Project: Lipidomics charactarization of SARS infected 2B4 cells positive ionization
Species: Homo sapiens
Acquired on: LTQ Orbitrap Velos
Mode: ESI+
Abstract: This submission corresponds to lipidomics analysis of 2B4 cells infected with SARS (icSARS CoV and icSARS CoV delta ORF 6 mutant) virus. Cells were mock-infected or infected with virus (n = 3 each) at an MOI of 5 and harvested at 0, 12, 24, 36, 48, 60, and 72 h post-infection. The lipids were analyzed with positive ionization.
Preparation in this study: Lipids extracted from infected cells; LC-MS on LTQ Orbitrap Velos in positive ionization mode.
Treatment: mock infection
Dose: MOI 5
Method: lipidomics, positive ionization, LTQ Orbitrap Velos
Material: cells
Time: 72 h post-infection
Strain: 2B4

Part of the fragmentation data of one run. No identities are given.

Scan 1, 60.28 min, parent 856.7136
184.047 100
592.519 4
715.713 18
838.764 15

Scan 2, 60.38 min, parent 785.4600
184.062 100
185.033 8
342.003 9
390.433 14
391.440 25
392.367 8
407.432 14
408.457 31
409.454 53
410.438 12
411.432 10
475.219 6
601.668 7
724.615 7
725.594 44
726.614 15
767.644 14
768.496 22

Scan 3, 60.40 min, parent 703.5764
184.048 100
339.262 4
340.271 6
364.245 20
365.270 18
685.586 21

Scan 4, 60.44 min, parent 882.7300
184.009 100
184.928 9
185.955 3
282.944 6
287.010 4
305.993 3
621.658 5
622.503 16
623.510 7
699.701 3
741.621 14
795.523 7
797.655 3
823.777 17
826.786 2
827.723 3
864.415 3
865.154 5

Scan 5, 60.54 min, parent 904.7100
183.988 100
358.412 10
550.424 2
594.521 7
603.635 4
605.700 5
721.840 5
763.699 13
768.616 9
782.702 3
817.578 2
819.500 5
844.821 5
845.691 56
886.906 4
887.895 5

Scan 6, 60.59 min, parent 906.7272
183.971 100
184.930 5
592.572 2
594.654 6
620.628 2
646.481 3
723.664 5
765.803 4
770.614 2
824.833 2
846.889 2
847.724 11
888.830 3
889.677 2
906.724 15

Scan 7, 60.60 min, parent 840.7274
146.982 23
183.164 4
184.073 100
236.029 12
280.298 9
281.304 5
292.299 60
293.302 33
294.305 14
310.311 6
348.895 4
428.155 4
655.567 14
656.629 8
657.633 57
763.511 4
781.626 22
807.653 5

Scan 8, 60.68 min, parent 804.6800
184.049 100
184.956 11
371.085 11
420.356 5
605.635 29
619.644 5
663.717 18
745.556 4
786.554 4

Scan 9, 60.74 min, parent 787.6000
184.035 100
185.002 11
392.302 11
393.294 8
395.346 3
396.338 4
420.335 2
448.357 5
449.355 5
769.719 8

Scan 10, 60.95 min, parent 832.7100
184.025 100
185.006 19
186.001 4
690.710 4
691.696 24

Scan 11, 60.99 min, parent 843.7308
184.008 100
184.931 4
459.246 4
505.254 10
658.634 2
702.759 2
719.697 10
720.720 3
783.838 3
784.732 2
825.106 3
825.766 30
826.535 3

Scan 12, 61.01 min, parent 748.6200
184.016 100
185.007 9
186.013 3
364.244 28
385.243 11
563.538 3
606.746 2
607.589 15
730.549 7

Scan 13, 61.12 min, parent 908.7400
184.007 100
185.100 11
283.056 9
287.014 17
570.640 7
580.045 9
607.564 14
626.545 14
647.595 10
648.619 78
649.657 17
650.680 7
767.894 7
826.619 7
849.815 10
873.808 12
890.511 23
891.666 29

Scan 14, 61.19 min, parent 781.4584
339.989 13
389.409 38
407.426 100
640.690 2
656.655 4
721.604 4
722.577 2
764.311 24

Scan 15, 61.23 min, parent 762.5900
184.035 100
185.022 24
186.028 9
577.550 28
621.662 22
744.880 2
762.582 4

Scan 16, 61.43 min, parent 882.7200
184.029 100
185.033 12
186.090 4
283.081 3
287.070 3
551.584 6
591.554 5
621.594 3
622.549 10
699.681 2
741.755 7
795.647 4
822.631 2
823.775 14
826.674 6
847.513 2
864.454 5
865.517 3

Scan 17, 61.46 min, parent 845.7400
184.030 100
185.014 21
186.002 5
507.298 3
660.662 8
704.806 4
826.775 16
827.781 24

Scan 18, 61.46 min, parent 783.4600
95.086 3
146.982 26
184.073 100
185.077 12
578.523 5
599.501 5
600.503 8
724.499 2

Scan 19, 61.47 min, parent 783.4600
184.019 20
185.060 3
389.478 3
390.421 2
391.416 5
407.413 11
408.418 4
510.502 2
599.556 15
600.552 16
642.738 7
723.555 100
724.554 97
765.975 4
766.606 5

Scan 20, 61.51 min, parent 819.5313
184.026 62
184.984 11
321.969 13
445.482 57
463.455 100
464.147 4
547.508 2
634.649 7
673.732 6
677.711 2
678.707 5
695.643 7
759.649 5
760.644 2
800.776 5
801.871 8
802.578 11

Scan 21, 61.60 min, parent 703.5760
184.020 100
339.277 4
340.318 5
364.232 19
365.247 18
685.625 24

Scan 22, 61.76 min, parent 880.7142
184.002 100
579.642 4
594.586 4
607.657 3
621.542 3
697.729 4
739.712 8
793.578 3
820.790 4
821.693 21
862.526 2
863.551 5

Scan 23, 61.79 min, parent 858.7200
184.010 100
184.987 21
185.993 4
282.970 3
673.557 3
696.719 11
841.683 3

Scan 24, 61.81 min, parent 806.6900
184.018 100
185.027 23
185.996 7
420.263 7
446.363 3
535.580 9
549.591 3
607.624 4
621.658 2
665.655 4
682.691 61
683.694 10
747.522 6
788.723 5
789.693 2

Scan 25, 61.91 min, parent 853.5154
97.101 3
111.117 2
120.966 4
146.982 29
164.008 5
184.073 100
185.077 6
479.483 6
647.633 8
648.636 4
669.617 6
670.641 5
689.642 3
690.646 2
711.623 3
793.609 12
794.612 8

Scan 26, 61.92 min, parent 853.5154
184.024 4
479.515 100
480.136 4
579.581 2
711.704 2
712.684 4
793.683 52
794.687 32
809.667 3
836.501 80

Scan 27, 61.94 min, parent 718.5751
184.041 100
478.424 3
577.556 44

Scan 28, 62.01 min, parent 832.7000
184.015 100
185.004 18
185.973 4
691.701 10
773.603 2

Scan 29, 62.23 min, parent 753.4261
339.979 13
361.308 49
362.247 27
364.249 14
365.277 9
379.355 70
389.383 4
390.420 11
392.291 100
393.281 89
612.620 21
694.600 5
697.697 26
709.571 10
710.596 10
734.960 9
735.650 39
736.515 28

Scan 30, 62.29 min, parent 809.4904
183.999 16
339.984 12
417.425 43
435.435 100
537.487 4
538.595 2
625.625 3
626.585 3
628.732 3
749.543 22
750.571 13
753.564 3
790.705 2
791.725 5
792.504 15

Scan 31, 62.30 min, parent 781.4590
184.028 8
340.006 10
389.411 44
390.340 4
392.322 11
393.349 7
407.443 100
420.355 6
421.347 5
509.553 4
627.489 5
640.692 10
656.727 8
657.789 7
721.580 18
722.656 15
763.044 5
764.196 42

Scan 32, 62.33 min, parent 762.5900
184.010 100
185.002 24
186.025 9
378.363 2
577.563 37
621.651 18

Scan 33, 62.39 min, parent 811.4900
183.991 28
339.948 12
341.964 13
417.430 45
418.449 32
419.430 42
435.433 96
436.461 60
437.443 100
537.494 9
626.592 7
630.625 31
631.711 19
648.710 15
751.566 32
752.568 22
793.571 13
794.475 38

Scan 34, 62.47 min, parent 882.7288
183.990 100
184.893 5
196.985 11
282.931 5
286.968 3
305.998 3
594.522 3
600.511 4
622.514 13
623.536 4
681.691 4
741.785 5
795.553 4
823.663 6
846.951 3
847.575 12
864.666 8
865.781 12

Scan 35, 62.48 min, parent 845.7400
183.989 100
184.988 12
185.985 3
507.252 3
660.641 7
704.718 13
826.780 7
827.749 18

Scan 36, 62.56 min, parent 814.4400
184.015 53
184.962 4
339.273 14
390.267 3
392.307 28
395.338 5
420.336 13
423.411 12
448.400 6
476.428 100
628.576 5
629.604 30
673.691 4
755.572 4
795.728 9
796.714 24
797.723 4
814.445 41

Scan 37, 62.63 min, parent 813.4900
184.026 100
207.937 13
418.399 16
419.440 24
435.466 12
436.491 34
437.473 52
438.472 14
439.468 8
474.458 10
475.407 8
605.597 7
627.586 20
628.580 93
753.533 12
795.074 9
795.752 32
796.548 10

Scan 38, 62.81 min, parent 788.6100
183.988 100
184.941 7
364.203 3
476.366 14
603.550 51
647.623 8
770.750 3

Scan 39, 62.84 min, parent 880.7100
184.014 100
184.846 3
283.033 4
286.952 9
579.680 10
594.555 5
607.675 9
621.605 18
739.794 10
793.665 9
794.520 3
795.687 3
820.877 6
821.756 36
837.780 8
862.120 3
862.882 5
863.753 9

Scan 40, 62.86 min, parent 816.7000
183.993 85
184.981 10
393.303 2
476.466 3
477.408 6
478.416 5
545.597 3
605.626 3
631.600 37
675.688 100
676.358 4
757.633 9
797.732 5
798.737 18
799.691 4

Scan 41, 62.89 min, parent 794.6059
184.049 100
264.237 5
495.552 5
521.497 13
522.516 8
523.515 28
535.554 6
537.594 5
549.519 11
551.655 5
614.686 12
647.766 5
648.703 6
653.604 63
670.801 8
735.604 35
738.670 8
776.775 7

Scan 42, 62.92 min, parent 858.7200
184.007 66
185.006 11
283.021 8
474.318 2
561.501 3
577.544 4
599.582 4
673.575 5
674.652 2
696.721 5
717.706 100
771.597 3
840.773 4
841.686 4

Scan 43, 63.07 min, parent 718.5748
184.035 100
184.850 3
478.482 3
577.560 53
700.677 4
701.684 2

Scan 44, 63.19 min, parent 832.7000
184.001 100
185.014 19
186.005 5
371.069 5
550.534 9
561.597 4
647.686 4
691.652 20
706.515 6
745.518 4
773.507 7
774.592 2
814.653 5
815.669 2

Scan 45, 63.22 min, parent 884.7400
184.020 100
185.086 4
282.992 16
539.600 7
599.565 3
600.536 3
602.698 5
603.607 5
623.625 3
624.549 8
625.523 14
637.648 11
643.603 3
743.729 8
797.574 6
825.677 6
866.601 8
867.824 7

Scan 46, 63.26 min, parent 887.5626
95.085 2
120.966 2
184.073 44
185.077 9
186.077 3
265.007 4
283.018 100
284.021 3
341.301 3
605.549 18
627.534 3

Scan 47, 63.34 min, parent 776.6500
184.014 100
184.975 10
186.106 2
385.255 22
387.283 7
390.266 16
392.274 65
505.380 2
522.616 3
577.571 9
591.592 54
635.633 12
652.731 5
733.539 6
758.602 16
759.598 4

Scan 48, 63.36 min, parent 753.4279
339.972 12
361.313 54
362.248 28
364.255 17
365.240 16
379.374 77
390.357 11
392.298 100
393.293 85
454.453 9
481.531 10
482.549 16
508.492 12
612.591 25
709.613 9
710.646 15
735.640 52
736.460 34

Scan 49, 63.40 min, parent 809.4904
184.024 8
340.020 10
417.440 41
435.482 100
537.653 3
684.767 4
685.707 3
749.552 11
750.640 6
792.385 17

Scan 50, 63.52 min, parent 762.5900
184.020 100
185.012 24
186.001 9
577.558 47
621.654 7

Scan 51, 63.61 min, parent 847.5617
184.007 59
184.997 12
186.002 2
321.966 14
473.513 68
491.508 100
549.566 2
575.537 4
576.502 3
662.656 7
731.539 2
828.776 7
829.838 8
830.594 9

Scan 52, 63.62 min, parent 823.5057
184.013 25
339.948 13
431.451 51
449.446 100
523.501 6
524.584 4
549.450 14
550.508 10
551.534 14
552.607 7
577.619 5
578.611 3
642.774 4
682.737 4
763.550 9
764.683 5
805.807 8
806.508 15

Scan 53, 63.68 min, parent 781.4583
184.014 19
340.003 15
389.394 48
392.313 21
393.292 19
407.392 100
420.319 15
421.384 13
509.509 28
510.484 32
522.559 14
627.612 12
640.594 24
657.682 12
721.538 34
722.536 33
763.649 26
764.497 35

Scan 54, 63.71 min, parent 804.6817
184.027 100
184.996 3
505.449 3
533.469 5
547.503 3
549.527 13
559.511 2
605.591 16
619.612 4
663.614 2
745.575 2
787.731 3

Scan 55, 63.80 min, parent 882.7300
184.015 100
282.982 8
455.244 8
507.584 18
508.548 77
511.267 6
512.334 7
581.559 8
582.446 7
622.611 29
623.613 9
713.434 7
714.541 7
770.592 9
795.618 10
823.782 20
864.640 16
865.589 87

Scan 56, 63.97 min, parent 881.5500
125.000 5
146.981 3
147.117 7
184.073 100
185.077 9
283.018 5
286.990 5
307.109 3
363.171 6
399.134 12
455.197 38
475.165 3
511.260 9
531.230 9
581.338 10
587.292 4
637.404 3
657.369 8

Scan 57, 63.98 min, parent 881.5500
183.993 8
455.190 3
507.541 100
621.536 7
713.482 2
821.692 14
822.697 9
864.500 83

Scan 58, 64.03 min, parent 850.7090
95.085 6
97.101 3
109.101 5
121.101 2
123.117 4
125.000 3
146.982 3
167.070 3
184.073 100
185.077 2
549.484 2
551.502 8
577.517 14
579.540 2

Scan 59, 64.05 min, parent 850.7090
184.022 12
549.523 11
551.524 63
563.547 6
577.543 100
578.615 6
579.612 23
605.602 9
651.666 17
665.630 6
709.623 17
763.557 6
782.709 8
791.625 26
792.654 10
815.709 14
832.408 19
833.720 90

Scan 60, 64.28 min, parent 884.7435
184.009 100
184.915 4
282.954 9
602.577 3
603.629 4
620.574 5
624.560 6
625.633 5
797.683 3
825.745 3
867.042 4
867.825 6
884.736 20
